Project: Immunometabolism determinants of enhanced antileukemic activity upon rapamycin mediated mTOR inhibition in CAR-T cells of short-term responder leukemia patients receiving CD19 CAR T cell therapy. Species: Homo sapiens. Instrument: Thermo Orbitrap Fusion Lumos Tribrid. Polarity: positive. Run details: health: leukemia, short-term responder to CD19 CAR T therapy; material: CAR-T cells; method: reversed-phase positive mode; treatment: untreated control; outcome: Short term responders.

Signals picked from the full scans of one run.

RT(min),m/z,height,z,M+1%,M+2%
16.62,457.2043,1.0e6,-,-,-
16.62,465.2836,6.9e5,-,-,-
16.62,301.1643,6.3e5,-,-,-
16.62,363.1780,6.3e5,-,-,-
16.62,1151.3204,5.9e5,-,-,-
16.62,181.0861,4.8e5,-,-,-
16.63,423.1991,1.4e6,-,-,-
16.63,792.5528,1.2e6,-,-,-
16.63,543.3142,6.7e5,-,-,-
16.63,149.1325,6.3e5,-,-,-
16.63,335.1466,6.1e5,-,-,-
16.63,446.2745,5.8e5,-,-,-
16.63,416.1971,5.5e5,-,-,-
16.63,161.1324,4.8e5,-,-,-
16.64,515.2461,1.5e6,-,-,-
16.64,439.3395,1.2e6,-,-,-
16.64,587.3040,8.9e5,-,-,-
16.64,555.3141,8.4e5,-,-,-
16.64,399.2370,8.1e5,-,-,-
16.64,1001.2789,7.9e5,-,-,-
16.64,543.2776,7.3e5,-,-,-
16.64,209.1536,6.7e5,-,-,-
16.64,372.1016,6.2e5,-,-,-
16.64,509.2351,6.2e5,-,-,-
16.64,439.2688,5.5e5,-,-,-
16.64,289.1648,5.4e5,-,-,-
16.64,449.2520,5.1e5,-,-,-
16.65,481.2408,1.3e6,-,-,-
16.65,178.1227,1.2e6,-,-,-
16.65,851.2508,8.8e5,-,-,-
16.65,404.1971,7.9e5,-,-,-
16.65,603.2988,4.6e5,-,-,-
16.66,539.2828,1.2e6,-,-,-
16.66,293.1739,1.1e6,-,-,-
16.66,1002.2734,9.0e5,-,-,-
16.66,244.1544,8.8e5,-,-,-
16.66,547.2722,7.5e5,-,-,-
16.66,376.1967,7.2e5,-,-,-
16.66,154.0863,6.9e5,-,-,-
16.66,459.2007,6.5e5,-,-,-
16.66,500.2543,6.4e5,-,-,-
16.66,629.3143,5.9e5,-,-,-
16.67,724.5273,1.7e6,-,-,-
16.67,267.1206,1.6e6,-,-,-
16.67,513.2669,1.6e6,-,-,-
16.67,385.2204,1.6e6,-,-,-
16.67,307.1522,1.2e6,-,-,-
16.67,425.2521,1.2e6,-,-,-
16.67,297.1693,1.1e6,-,-,-
16.67,535.2720,7.6e5,-,-,-
16.67,451.2679,7.3e5,-,-,-
16.67,479.2248,7.2e5,-,-,-
16.67,151.0754,6.3e5,-,-,-
16.68,339.1786,1.4e6,-,-,-
16.68,477.2303,1.4e6,-,-,-
16.68,411.2365,1.1e6,-,-,-
16.68,571.3088,9.2e5,-,-,-
16.68,423.2742,7.3e5,-,-,-
16.69,281.1365,1.7e6,-,-,-
16.69,345.1520,1.6e6,-,-,-
16.69,467.2619,1.6e6,-,-,-
16.69,309.1684,1.5e6,-,-,-
16.69,435.4196,1.5e6,-,-,-
16.69,485.2722,1.4e6,-,-,-
16.69,251.1266,1.3e6,-,-,-
16.69,559.3087,1.2e6,-,-,-
16.69,437.2147,1.2e6,-,-,-
16.69,413.2665,1.1e6,-,-,-
16.69,281.1745,1.1e6,-,-,-
16.69,445.2410,1.0e6,-,-,-
16.69,481.2781,9.1e5,-,-,-
16.69,325.1259,7.9e5,-,-,-
16.69,381.1518,7.9e5,-,-,-
16.69,553.2987,7.7e5,-,-,-
16.69,597.3248,7.5e5,-,-,-
16.69,502.2693,6.3e5,-,-,-
16.69,561.4493,5.8e5,-,-,-
16.69,419.2258,5.0e5,-,-,-
16.70,441.2463,1.7e6,-,-,-
16.70,401.2150,1.7e6,-,-,-
16.70,475.4123,1.4e6,-,-,-
16.70,533.2566,1.2e6,-,-,-
16.70,369.1518,1.0e6,-,-,-
16.70,327.1205,9.5e5,-,-,-
16.70,237.1104,9.2e5,-,-,-
16.70,230.1398,7.3e5,-,-,-
16.70,207.1380,7.3e5,-,-,-
16.70,758.2212,6.8e5,-,-,-
16.70,365.2327,6.5e5,-,-,-
16.70,484.2593,6.4e5,-,-,-
16.70,433.4039,6.3e5,-,-,-
16.70,388.2012,6.1e5,-,-,-
16.71,194.1176,1.5e6,-,-,-
16.71,365.1938,1.4e6,-,-,-
16.71,497.2358,1.4e6,-,-,-
16.71,573.2880,1.3e6,-,-,-
16.71,395.1676,1.2e6,-,-,-
16.71,371.1673,1.2e6,-,-,-
16.71,293.1364,1.2e6,-,-,-
16.71,357.1310,1.1e6,-,-,-
